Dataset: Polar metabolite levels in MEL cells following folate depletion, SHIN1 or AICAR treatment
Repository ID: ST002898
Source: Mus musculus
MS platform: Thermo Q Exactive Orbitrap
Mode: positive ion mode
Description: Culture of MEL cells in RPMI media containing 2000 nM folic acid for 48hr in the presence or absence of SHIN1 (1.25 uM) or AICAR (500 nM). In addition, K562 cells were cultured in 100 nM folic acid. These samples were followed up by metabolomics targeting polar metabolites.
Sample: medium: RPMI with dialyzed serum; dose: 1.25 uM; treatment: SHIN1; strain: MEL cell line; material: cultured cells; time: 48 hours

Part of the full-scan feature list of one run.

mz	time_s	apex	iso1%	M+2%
394.098	437	2.3e5	-	-
407.093	437	2.3e5	-	-
333.129	437	2.2e5	-	-
274.099	437	2.2e5	-	-
227.103	437	2.2e5	-	-
321.129	437	2.2e5	-	-
424.145	438	6.5e5	24	-
377.156	438	4.4e5	-	-
367.135	438	4.0e5	-	-
467.188	438	3.9e5	27	-
291.082	438	3.9e5	-	-
353.119	438	2.3e5	-	-
339.103	438	2.2e5	-	-
178.035	439	1.6e6	-	-
244.094	439	1.3e6	-	-
116.065	439	1.2e6	-	-
247.043	439	1.2e6	-	-
200.017	439	1.1e6	-	-
116.103	439	9.1e5	-	-
206.066	439	8.7e5	-	-
294.082	439	8.5e5	18	-
111.019	439	7.7e5	-	-
205.082	439	6.9e5	-	-
283.132	439	6.1e5	-	-
220.045	439	4.8e5	-	-
215.066	439	4.7e5	-	-
185.080	439	4.5e5	-	-
117.018	439	4.1e5	-	-
257.077	439	3.9e5	-	-
214.071	439	3.4e5	-	-
286.104	439	3.1e5	-	-
170.045	439	3.0e5	-	-
346.061	439	2.7e5	-	-
302.087	439	2.5e5	-	-
256.045	439	2.5e5	-	-
331.114	439	2.3e5	-	-
380.083	439	2.2e5	-	-
307.077	439	2.1e5	-	-
116.077	442	8.6e5	-	-
293.098	442	7.2e5	-	-
224.113	442	7.1e5	-	-
421.146	442	7.0e5	16	-
290.135	442	3.4e5	-	-
155.045	442	3.2e5	-	-
230.066	442	3.0e5	-	-
147.077	442	2.4e5	-	-
317.098	442	2.4e5	-	-
187.024	442	2.3e5	-	-
359.072	442	2.2e5	-	-
434.129	443	3.5e5	-	-
328.064	443	3.4e5	-	-
231.134	444	8.6e5	-	-
348.104	444	7.9e5	19	-
331.077	444	7.1e5	17	15
121.088	444	6.8e5	-	-
124.089	444	5.2e5	-	-
446.141	444	4.3e5	24	-
161.056	444	3.3e5	-	-
158.093	444	2.5e5	-	-
337.161	446	1.0e6	20	-
298.128	446	9.7e5	-	-
327.159	446	8.3e5	-	-
122.089	446	6.1e5	-	-
285.072	446	4.5e5	14	-
390.067	446	4.5e5	28	-
237.148	446	4.0e5	-	-
157.097	446	2.6e5	-	-
257.149	446	2.5e5	-	-
372.056	446	2.3e5	-	-
320.061	446	2.2e5	-	-
116.104	448	9.8e5	-	-
354.202	448	5.4e5	22	-
288.119	448	5.0e5	15	-
116.060	448	2.9e5	-	-
116.055	448	2.7e5	-	-
217.118	451	5.9e5	-	-
248.090	451	4.6e5	-	-
134.081	451	4.2e5	-	-
128.071	451	2.5e5	-	-
269.075	453	1.1e6	10	-
202.083	453	4.7e5	-	-
378.140	454	1.5e6	14	-
366.097	455	1.5e6	-	-
113.035	455	1.3e6	-	-
189.124	455	8.2e5	-	-
786.165	455	7.6e5	36	-
322.077	455	6.1e5	13	-
301.055	455	5.0e5	21	-
184.061	455	4.7e5	-	-
285.058	455	4.1e5	-	-
95.024	455	3.9e5	-	-
344.059	455	3.4e5	-	-
384.154	455	3.2e5	-	-
250.164	455	2.3e5	-	-
383.117	456	2.3e5	-	-
130.068	458	1.9e6	-	-
119.049	458	1.4e6	-	-
147.044	458	1.3e6	-	-
245.066	458	1.3e6	-	-
229.082	458	1.1e6	-	-
